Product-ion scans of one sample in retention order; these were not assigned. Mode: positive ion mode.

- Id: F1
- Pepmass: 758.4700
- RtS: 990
# 质荷比	相对强度
483.3576	100
366.2017	59
348.1914	55
484.3603	34
349.1721	25
224.1279	22
482.2973	16
282.1794	13
527.3839	13
500.3030	11
//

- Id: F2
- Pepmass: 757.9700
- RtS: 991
# 质荷比	相对强度
483.3575	100
348.1906	57
366.2014	51
484.3601	38
224.1274	30
349.1711	28
500.3053	17
482.2940	16
527.3820	15
367.2033	14
//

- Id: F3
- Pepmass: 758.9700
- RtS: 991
# 质荷比	相对强度
483.3576	100
366.2018	59
348.1909	58
484.3603	36
349.1711	29
224.1278	29
500.3062	17
370.2737	14
367.2036	13
527.3835	11
//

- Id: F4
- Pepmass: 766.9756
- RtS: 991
# 质荷比	相对强度
483.3574	100
366.2011	63
348.1907	55
484.3601	41
314.0855	38
224.1276	31
349.1764	27
388.1839	17
367.2048	16
527.3846	15
//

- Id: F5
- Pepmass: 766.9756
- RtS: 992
# 质荷比	相对强度
483.3573	100
366.2014	68
348.1907	53
484.3598	35
224.1274	30
314.0853	29
349.1768	25
527.3824	16
367.2045	16
500.3053	15
//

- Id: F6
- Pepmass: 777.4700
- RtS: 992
# 质荷比	相对强度
777.4727	100
483.3577	44
388.1828	30
366.2012	26
484.3589	20
348.1921	20
617.4055	17
733.5649	11
224.1270	7
527.3835	7
//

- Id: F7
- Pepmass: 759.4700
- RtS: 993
# 质荷比	相对强度
483.3575	100
348.1912	64
366.2014	61
484.3616	30
349.1757	29
224.1279	23
367.2040	14
388.1842	13
370.2739	12
527.3840	12
//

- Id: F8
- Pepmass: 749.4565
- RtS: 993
# 质荷比	相对强度
426.3717	100
483.3591	56
749.4664	39
348.1909	34
224.1291	22
366.2014	21
349.1740	10
223.1696	10
484.3527	9
403.9885	7
//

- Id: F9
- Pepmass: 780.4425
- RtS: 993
# 质荷比	相对强度
727.4264	100
727.9309	72
705.9174	56
778.4856	46
728.4305	36
705.4161	36
706.4249	26
388.1841	12
728.9338	11
483.3559	7
//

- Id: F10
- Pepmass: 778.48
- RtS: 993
# 质荷比	相对强度
778.4763	100
727.4300	79
388.1824	43
617.3983	41
705.4188	30
733.5640	23
483.3565	22
705.9182	14
727.9331	14
618.4062	12
//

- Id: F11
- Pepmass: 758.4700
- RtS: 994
# 质荷比	相对强度
483.3570	100
348.1905	65
366.2012	47
484.3607	29
224.1279	27
223.1677	24
349.1755	21
370.2726	18
603.5299	16
527.3830	15
//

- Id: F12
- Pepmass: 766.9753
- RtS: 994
# 质荷比	相对强度
483.3574	100
366.2013	55
348.1906	49
484.3603	41
224.1277	29
314.0865	24
349.1762	23
367.2039	13
500.3062	13
482.2953	11
//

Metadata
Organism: Theonella swinhoei
MS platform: Q Exactive
Preparation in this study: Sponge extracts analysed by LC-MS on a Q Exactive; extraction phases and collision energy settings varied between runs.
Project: Theonella swinhoei (white chemotype)
